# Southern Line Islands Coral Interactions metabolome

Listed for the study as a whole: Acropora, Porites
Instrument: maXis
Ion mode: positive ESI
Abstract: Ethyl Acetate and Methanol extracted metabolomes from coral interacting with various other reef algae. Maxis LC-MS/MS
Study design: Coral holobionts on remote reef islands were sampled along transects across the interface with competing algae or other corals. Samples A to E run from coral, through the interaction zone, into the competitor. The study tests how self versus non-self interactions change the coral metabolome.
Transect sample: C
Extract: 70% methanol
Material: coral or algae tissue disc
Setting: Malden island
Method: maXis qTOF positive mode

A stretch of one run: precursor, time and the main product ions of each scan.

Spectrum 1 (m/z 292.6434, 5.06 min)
111.083 62
134.944 58
140.107 56
140.147 53
175.038 49
181.077 67
184.870 55
191.180 49
194.083 73
205.136 63
209.103 72
218.264 60
223.152 100
225.863 69
231.028 62
232.133 64
232.910 56
233.968 74
235.124 56
244.132 79
244.985 78
246.154 58
253.142 60
254.204 56
254.944 53
262.138 64
268.107 50
276.916 53

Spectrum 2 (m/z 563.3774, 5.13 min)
115.115 27
169.106 30
233.117 30
310.995 28
331.088 30
332.146 25
341.166 31
369.800 35
373.861 33
388.192 29
395.172 41
412.283 61
430.298 25
430.938 33
431.108 31
449.027 34
481.172 25
482.045 36
482.220 25
484.789 25
496.991 27
502.240 29
505.238 27
513.769 41
545.295 26
545.931 30
561.268 38
563.371 100

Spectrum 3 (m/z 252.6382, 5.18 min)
107.083 92
113.988 100
121.104 82
123.970 82
132.001 82
139.059 83
157.098 95
166.086 82
175.061 100
175.098 77
176.092 78
183.080 88
185.135 92
191.887 78
196.059 88
209.123 91
232.045 85
233.144 82
239.086 80

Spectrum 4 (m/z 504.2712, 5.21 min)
121.099 98
149.095 59
203.094 72
252.171 61
252.224 59
268.097 77
273.107 67
306.863 64
309.999 66
328.132 62
333.181 62
345.392 75
348.276 69
373.310 59
377.061 61
385.190 66
389.079 62
389.986 71
402.881 62
436.230 64
437.195 77
454.462 66
479.239 67
480.294 61
486.247 100
487.246 77
488.286 64
502.451 90

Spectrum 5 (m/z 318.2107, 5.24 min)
123.083 15
125.098 16
138.050 16
139.086 16
148.110 17
150.084 17
151.092 22
160.121 16
164.071 28
164.117 15
167.104 16
172.109 18
177.959 20
181.076 51
194.079 100
195.082 15
203.111 22
203.173 18
206.083 16
208.100 16
208.904 17
209.146 18
218.164 15
223.077 16
234.901 17
260.067 16
266.964 17
302.285 19

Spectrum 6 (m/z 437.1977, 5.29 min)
173.021 72
183.080 91
205.022 67
216.146 61
226.027 81
227.139 65
242.902 84
251.122 79
254.096 70
263.089 95
268.123 72
268.146 65
270.190 72
295.137 89
296.829 91
303.175 75
304.963 70
309.134 61
310.847 100
313.210 68
323.018 77
334.905 61
341.037 75
347.218 70
349.138 75
349.276 81
377.181 72
408.175 77

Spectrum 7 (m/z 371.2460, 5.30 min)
101.060 74
115.872 52
129.842 56
135.080 42
140.918 43
168.093 42
172.070 66
177.068 42
202.088 44
202.896 51
203.083 42
220.095 60
221.129 49
227.187 47
234.971 50
237.104 86
260.205 50
264.188 52
269.154 42
277.108 41
297.110 42
311.209 53
312.221 41
313.192 51
330.205 49
351.216 43
364.795 47
371.243 100

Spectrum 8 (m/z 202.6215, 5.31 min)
96.941 42
97.996 32
102.095 21
102.948 29
110.974 25
113.963 14
115.006 19
117.957 16
119.026 32
120.057 31
120.953 28
124.969 35
141.955 33
142.955 19
143.971 21
144.078 29
151.041 34
152.950 26
155.965 23
156.976 33
167.034 21
177.957 28
183.065 51
183.110 30
188.976 31
200.972 23
200.995 19
201.079 100

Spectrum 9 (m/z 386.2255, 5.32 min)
105.079 33
112.956 28
124.972 31
162.016 29
173.063 33
183.070 43
188.020 28
201.076 74
202.915 26
205.082 26
205.127 25
211.047 32
217.057 29
219.087 100
219.108 32
235.160 26
237.103 38
273.153 27
280.974 43
297.165 26
299.895 26
301.110 33
301.200 35
318.900 32
319.917 42
323.065 28
324.128 35
350.892 34

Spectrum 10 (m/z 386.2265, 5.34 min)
113.059 42
119.015 40
121.099 40
140.142 41
162.010 60
172.890 46
182.073 51
183.002 39
189.094 47
195.939 49
201.076 51
218.076 50
219.086 61
237.104 100
237.130 41
265.143 44
266.249 51
267.175 58
272.978 44
278.036 43
279.225 40
282.976 56
302.330 61
313.115 51
321.014 46
327.793 39
328.316 50
349.878 54

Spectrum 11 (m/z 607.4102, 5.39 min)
131.113 64
194.008 73
205.082 51
250.172 100
262.980 54
289.143 56
309.183 89
315.164 63
343.047 57
353.125 51
363.162 56
394.871 53
404.236 53
412.134 53
437.191 60
457.161 56
461.816 59
465.226 66
476.346 80
480.914 61
483.309 53
494.128 54
497.945 61
508.257 63
525.597 51
544.890 63
546.168 60
576.835 63

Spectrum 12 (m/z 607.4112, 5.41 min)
144.069 41
171.066 44
250.177 53
267.101 59
273.222 61
279.159 48
285.110 80
304.112 37
335.146 53
348.098 59
349.127 75
358.879 43
370.850 37
391.316 59
398.010 67
407.171 47
412.886 52
423.845 41
442.175 76
458.763 52
459.902 61
462.783 59
468.513 72
487.787 44
511.985 65
545.281 44
588.211 40
607.406 100

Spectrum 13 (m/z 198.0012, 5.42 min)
115.055 31
116.973 31
119.086 29
120.922 26
120.951 21
122.946 50
134.960 7
138.952 100
140.970 38
143.017 27
152.955 23
156.963 16
158.959 28
172.109 18
174.976 31
174.983 40
176.984 28
182.021 21
193.972 26

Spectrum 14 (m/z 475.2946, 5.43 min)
139.032 18
146.904 15
184.081 16
207.902 21
230.964 16
240.986 17
250.176 100
251.116 15
251.181 16
277.052 14
292.871 14
312.914 18
321.814 19
337.134 17
347.163 23
362.966 16
365.206 19
366.261 16
371.229 15
388.165 19
388.847 20
391.887 17
401.225 15
406.128 15
414.205 17
417.269 15
473.281 15
475.289 42

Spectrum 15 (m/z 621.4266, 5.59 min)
104.114 73
133.089 53
181.071 61
181.996 61
267.117 49
280.894 47
313.171 45
347.232 56
367.740 59
402.469 71
404.820 51
411.838 80
414.906 45
423.009 53
437.194 53
485.652 45
486.411 67
491.186 45
506.441 47
515.272 57
519.164 52
546.359 45
548.911 51
551.605 67
586.165 53
594.856 100
609.086 48
619.177 49

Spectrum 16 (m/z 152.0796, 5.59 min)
96.034 69
96.994 38
106.989 38
107.055 56
109.066 39
112.006 31
114.043 93
116.932 100
120.055 64
124.005 95
128.023 47
137.000 64
138.021 90
143.088 38
147.022 57

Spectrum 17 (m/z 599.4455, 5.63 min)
115.076 41
117.088 100
119.088 66
143.088 38
145.100 43
148.985 44
187.777 43
249.092 39
277.137 34
313.160 36
323.225 36
331.182 34
363.173 42
363.288 34
375.181 43
377.467 38
444.928 37
480.495 35
496.848 32
498.869 43
502.356 38
517.800 32
525.145 34
527.026 42
537.569 35
543.306 38
582.254 37
583.210 32

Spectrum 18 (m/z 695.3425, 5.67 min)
125.094 62
180.146 64
212.112 67
223.128 56
249.032 62
277.190 80
277.213 52
290.084 64
310.195 56
310.237 52
338.172 92
340.398 100
350.198 55
368.950 50
371.148 73
431.062 50
433.209 55
437.195 53
443.359 50
447.715 47
482.237 70
498.886 77
502.837 66
569.235 73
581.360 70
593.856 69
655.145 58
680.142 72

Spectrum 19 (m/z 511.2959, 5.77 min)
99.859 46
129.054 35
173.129 38
176.074 31
184.067 34
228.063 34
235.206 44
249.108 31
264.195 38
266.071 31
275.910 31
284.166 36
286.018 48
317.146 37
317.189 41
319.127 39
324.888 36
335.211 36
342.915 50
347.663 42
372.935 34
379.206 35
388.886 32
410.834 33
430.880 45
463.194 34
492.316 35
509.267 100

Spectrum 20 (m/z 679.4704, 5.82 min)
121.102 37
149.097 28
149.129 31
151.146 27
161.128 29
163.064 31
171.120 28
173.139 43
177.158 32
180.103 35
235.151 32
243.211 65
261.230 26
262.222 34
271.117 30
353.266 31
411.007 27
415.251 27
416.184 30
437.184 32
451.290 28
504.553 29
509.995 28
532.244 28
533.714 34
546.527 28
664.081 32
679.466 100

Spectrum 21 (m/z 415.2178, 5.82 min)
109.097 36
113.058 44
119.086 100
119.108 60
120.090 34
127.112 40
129.099 39
133.062 63
134.062 39
135.078 77
162.017 73
169.085 35
206.163 35
210.129 43
211.933 39
229.171 37
240.946 34
243.215 40
270.845 42
290.899 42
297.230 45
300.220 33
305.126 38
307.313 35
351.869 40
358.980 44
401.998 45
406.833 43

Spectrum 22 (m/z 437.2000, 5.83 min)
103.055 66
120.070 57
140.104 62
151.038 70
168.034 57
171.055 64
182.101 64
190.094 76
215.091 54
223.244 55
226.087 57
250.174 54
254.147 83
279.098 100
289.153 89
293.863 63
315.157 61
325.272 58
329.171 58
337.112 59
359.040 71
368.878 54
369.976 66
370.033 54
373.868 89
395.211 57
417.013 68
435.215 88

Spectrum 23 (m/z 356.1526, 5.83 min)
103.042 23
121.097 23
123.090 21
125.058 25
131.006 22
135.053 21
137.014 22
147.031 22
156.033 66
158.993 30
162.995 23
180.098 33
191.025 22
211.041 25
219.073 27
232.136 22
237.075 33
240.186 24
241.112 21
242.028 22
257.917 22
275.044 26
275.120 100
277.138 38
293.055 35
298.876 24
308.130 27
349.168 25

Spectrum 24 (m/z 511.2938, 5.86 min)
93.071 33
129.076 28
131.086 35
133.034 37
134.101 28
140.074 28
145.098 34
159.107 29
165.080 35
171.118 29
181.082 31
183.102 28
184.074 29
187.147 33
200.189 38
201.040 31
215.106 30
234.002 31
239.172 56
264.133 34
276.144 38
280.141 33
319.931 40
324.945 32
369.012 35
500.693 37
508.268 40
509.274 100

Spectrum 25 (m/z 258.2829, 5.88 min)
121.102 31
133.086 100
133.130 30
135.011 35
135.031 38
135.080 38
136.070 27
138.100 39
144.097 28
145.998 31
146.098 33
147.118 31
148.122 50
151.944 35
157.100 44
158.107 29
161.967 28
166.099 41
167.070 31
168.065 35
172.943 34
203.060 34
203.176 29
216.173 38
235.948 34
245.084 35
252.958 28
254.801 38

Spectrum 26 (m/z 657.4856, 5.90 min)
61.015 30
101.060 42
117.093 100
131.092 34
177.164 43
229.159 35
234.178 28
241.020 31
268.136 31
281.047 34
291.157 34
300.954 30
316.870 37
337.263 32
370.903 32
395.262 32
410.781 29
413.270 33
426.277 29
430.343 31
434.216 31
437.190 46
438.199 32
487.813 30
581.769 30
585.274 32
638.321 31
655.405 31

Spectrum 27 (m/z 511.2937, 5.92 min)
91.057 17
117.069 13
133.098 15
139.110 13
147.118 35
161.132 15
167.114 14
177.092 16
187.148 13
196.110 16
202.117 15
213.108 18
217.192 14
227.064 14
229.213 24
237.145 14
259.207 16
293.103 14
295.226 17
317.207 14
325.179 14
340.101 17
410.870 13
428.199 15
456.072 16
467.160 15
509.269 30
511.287 100

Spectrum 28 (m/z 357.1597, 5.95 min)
113.059 39
121.097 50
128.061 39
131.090 40
139.133 39
179.137 53
225.008 42
228.060 52
237.068 59
257.119 40
264.994 41
267.124 51
268.135 61
277.135 100
278.900 47
290.115 57
293.055 82
295.989 47
299.075 40
301.144 42
317.093 59
330.953 42
334.952 43
341.151 42
349.156 54
355.177 42
355.290 44
357.155 49

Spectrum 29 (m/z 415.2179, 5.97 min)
47.944 16
115.051 18
119.085 100
120.090 16
133.063 28
135.083 22
138.988 20
149.095 16
149.127 16
185.089 20
191.105 17
194.033 16
200.082 20
200.984 27
213.131 18
220.121 23
237.124 20
244.160 17
254.026 22
257.081 19
264.149 19
266.126 21
267.280 18
285.123 26
294.181 19
303.134 18
332.970 25
413.298 16

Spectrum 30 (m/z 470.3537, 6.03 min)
129.051 55
131.081 25
162.109 23
162.134 27
168.075 24
184.069 48
184.093 29
186.084 26
195.013 27
218.129 26
226.000 33
236.149 100
236.187 31
237.156 30
245.094 29
249.142 26
270.138 23
271.173 23
277.068 38
321.160 26
335.160 25
349.268 23
358.154 38
378.156 31
418.994 26
449.963 26
452.328 51
464.805 38

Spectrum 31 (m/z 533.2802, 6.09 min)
98.980 75
105.073 74
136.012 70
147.116 72
153.001 69
158.997 69
164.114 85
164.918 69
189.135 82
189.168 89
217.867 82
225.145 85
229.192 67
262.179 67
265.224 100
272.981 64
278.863 75
295.185 77
305.150 90
333.173 74
338.271 72
349.279 93
370.845 69
377.827 72
381.145 80
453.800 74
495.310 66
531.238 67

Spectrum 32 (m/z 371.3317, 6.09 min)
112.991 25
131.083 20
143.083 20
147.030 44
147.077 24
155.002 18
161.122 20
182.994 18
185.070 24
191.045 29
192.923 26
208.122 22
255.239 19
256.886 21
268.165 21
268.265 100
269.115 19
269.270 37
286.893 24
309.154 23
311.149 18
332.131 21
333.068 22
336.911 25
338.388 24
339.143 18
343.187 19
368.262 19

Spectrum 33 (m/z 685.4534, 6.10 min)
109.074 20
117.090 19
135.120 20
145.097 17
170.106 19
171.081 18
171.117 30
187.112 19
203.142 19
221.193 18
226.149 17
233.135 17
278.159 21
285.193 18
302.891 17
349.327 17
393.203 19
434.390 21
437.195 100
438.202 68
440.029 17
499.358 18
528.896 17
574.218 17
593.368 19
598.387 17
605.290 20
628.787 18

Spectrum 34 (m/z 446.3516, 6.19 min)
130.999 21
131.038 23
139.999 15
144.101 15
164.927 15
165.126 16
204.100 15
208.146 17
211.207 15
225.161 15
228.109 15
236.149 100
237.148 25
253.076 15
272.144 16
277.148 16
299.152 17
306.996 24
309.159 21
323.104 19
327.963 18
349.165 19
364.234 15
372.838 20
401.887 17
407.212 22
420.908 20
429.213 16

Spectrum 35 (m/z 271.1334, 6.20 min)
64.938 30
96.081 28
118.919 22
130.988 26
131.003 25
132.019 41
133.060 25
135.113 27
139.009 31
140.114 30
141.110 30
142.941 21
142.998 26
146.090 26
152.947 31
156.173 32
158.190 100
172.117 37
175.038 30
180.010 21
189.935 37
196.107 23
199.157 27
201.037 22
207.088 28
211.102 29
218.070 23
232.015 26

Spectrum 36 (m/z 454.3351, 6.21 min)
69.051 26
95.087 28
104.107 79
137.100 28
149.063 41
157.086 31
158.012 31
184.072 100
186.982 27
229.108 26
235.124 27
236.140 28
249.922 28
276.108 37
281.105 30
285.248 22
289.157 26
305.095 26
309.171 30
338.887 40
346.210 23
352.079 23
353.256 28
367.416 37
392.214 24
403.988 32
407.275 34
411.189 28

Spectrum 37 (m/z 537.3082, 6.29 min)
104.107 36
145.105 14
147.101 20
158.042 13
172.119 15
173.013 14
173.133 26
175.153 14
183.115 15
199.021 14
200.115 16
235.139 15
280.104 18
289.153 40
290.200 13
291.157 15
293.181 15
313.181 14
334.049 13
347.166 16
366.066 18
429.959 16
445.894 15
452.233 16
517.316 21
534.320 20
535.291 34
537.302 100

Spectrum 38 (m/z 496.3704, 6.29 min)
97.023 14
104.106 38
109.105 14
118.048 14
121.097 14
123.117 15
129.074 15
131.086 13
145.107 15
162.116 14
175.148 15
184.076 50
235.093 15
236.151 95
236.190 16
239.169 14
259.143 14
285.106 13
302.136 17
313.274 36
338.099 15
405.277 14
424.861 14
478.352 26
493.311 14
494.285 15
494.390 21
496.366 100

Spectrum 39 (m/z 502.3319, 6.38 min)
104.107 55
161.097 21
166.063 20
177.161 19
179.140 19
184.088 20
185.135 21
194.071 29
227.000 26
233.116 23
240.093 21
253.110 19
289.197 23
291.123 26
291.160 19
293.167 19
295.099 21
301.144 20
315.196 21
349.268 20
367.197 19
379.085 19
405.232 21
443.245 100
444.256 37
463.720 21
500.194 19
500.305 19

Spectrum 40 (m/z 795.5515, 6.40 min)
203.148 96
217.113 73
258.262 69
259.139 90
344.194 69
369.202 69
373.083 80
387.235 73
405.140 86
413.237 100
420.286 69
421.189 71
437.203 67
457.083 82
475.195 71
479.792 75
482.245 69
488.305 71
512.361 96
514.810 90
565.286 69
687.246 73
696.181 98
739.303 71
760.071 69
789.576 78
793.339 98
793.496 69

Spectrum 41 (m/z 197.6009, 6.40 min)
108.970 30
109.844 27
115.038 39
121.101 30
124.985 26
129.068 37
135.986 38
137.063 27
137.105 41
138.073 48
140.952 60
147.078 32
150.957 34
151.153 28
154.932 31
155.083 26
156.078 100
156.964 52
158.965 27
158.984 32
165.087 38
166.081 32
168.075 31
174.976 34
177.086 32
178.089 27
181.977 27
186.091 27

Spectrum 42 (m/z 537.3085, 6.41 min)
123.917 21
125.060 21
141.053 25
145.059 20
149.131 20
173.132 19
184.080 21
185.135 20
201.160 24
233.098 21
241.188 36
271.131 40
285.129 21
286.316 19
289.152 74
290.162 31
295.150 22
301.185 19
327.187 21
330.132 26
385.916 22
387.086 19
443.271 19
454.712 21
534.366 24
535.301 27
535.336 20
537.303 100

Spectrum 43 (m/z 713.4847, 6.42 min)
121.102 80
125.063 42
151.080 43
163.115 46
177.087 42
177.129 69
181.122 45
207.136 43
221.151 96
233.153 42
307.201 48
311.197 42
323.201 52
365.206 45
381.052 84
386.241 42
387.255 58
389.252 100
421.283 52
466.270 66
503.364 42
505.331 75
550.306 44
597.382 53
599.589 42
621.409 62
630.690 44
711.330 42

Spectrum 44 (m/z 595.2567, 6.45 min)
135.129 41
137.056 45
162.063 41
182.999 53
186.060 49
190.069 44
195.104 52
217.033 46
230.930 43
256.981 54
282.983 79
295.020 42
308.154 40
320.251 50
331.304 50
333.278 51
335.257 46
343.205 46
347.188 100
363.295 51
368.222 47
397.227 44
459.520 43
476.263 42
575.219 50
580.601 41
581.259 42
592.871 45

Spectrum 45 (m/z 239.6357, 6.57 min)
48.922 53
97.066 38
102.929 26
103.052 27
109.099 43
118.922 51
119.083 37
121.101 36
136.931 100
138.076 43
145.013 27
154.939 44
155.059 34
157.013 34
161.041 38
167.111 46
172.946 27
179.039 30
180.972 35
182.106 38
192.950 31
210.974 32
213.078 39
220.945 27
221.001 43
225.013 30
227.072 32
238.117 43

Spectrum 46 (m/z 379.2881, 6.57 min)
95.082 30
105.069 100
137.063 34
139.036 29
143.095 40
150.012 31
154.940 34
157.104 32
159.125 29
161.137 29
171.112 57
173.131 32
175.148 29
179.980 29
185.132 29
187.112 32
189.129 29
195.068 29
205.125 42
233.004 33
259.237 46
267.110 32
269.222 44
279.089 29
327.151 29
362.207 31
376.265 29
377.273 40

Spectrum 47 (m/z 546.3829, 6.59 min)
183.142 6
184.071 31
203.139 6
205.050 7
207.090 6
242.285 9
272.145 6
273.054 6
279.156 6
287.011 6
295.151 6
304.201 6
306.201 12
310.146 8
340.038 8
351.701 7
385.162 6
423.238 6
441.297 12
451.857 6
457.289 24
458.298 21
485.282 8
485.363 6
492.978 8
500.245 11
523.313 6
546.377 100

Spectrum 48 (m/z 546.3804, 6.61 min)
104.108 11
139.006 10
175.111 11
184.073 61
185.077 22
236.148 11
246.083 12
256.306 12
263.163 10
271.133 12
280.171 11
281.111 11
286.132 11
287.163 12
318.250 11
319.196 11
331.236 13
343.136 13
404.857 11
411.306 11
420.161 12
421.226 13
427.713 11
441.296 25
457.291 50
458.292 17
482.854 12
546.382 100

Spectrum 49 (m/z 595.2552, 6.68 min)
104.110 28
123.086 28
144.067 25
181.084 28
197.136 27
252.151 29
254.950 26
264.974 24
277.143 28
284.981 28
310.661 23
329.181 26
333.234 28
341.081 23
347.174 26
347.202 25
349.302 25
383.141 24
417.780 26
424.225 24
440.676 24
460.771 25
462.743 27
486.310 24
535.287 26
542.267 29
563.328 29
595.248 100

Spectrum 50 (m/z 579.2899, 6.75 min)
105.112 4
212.983 4
230.990 7
233.196 4
239.237 5
249.006 9
251.000 6
253.025 4
267.016 4
281.175 4
309.099 4
341.050 11
342.044 5
343.028 5
353.202 6
353.266 100
354.268 30
355.274 4
356.702 4
369.682 4
395.288 5
403.249 4
429.159 4
445.275 5
482.362 5
520.304 4
576.396 4
579.287 9

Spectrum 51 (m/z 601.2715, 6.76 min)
104.105 12
135.122 8
149.100 7
181.117 7
195.121 7
203.151 8
215.021 6
245.241 7
271.019 8
275.048 9
283.251 7
285.107 7
311.159 7
312.239 7
333.653 7
367.160 8
370.179 9
391.277 7
397.236 8
407.239 8
410.213 7
420.185 8
485.184 9
541.282 7
543.201 7
595.241 12
598.387 7
601.264 100
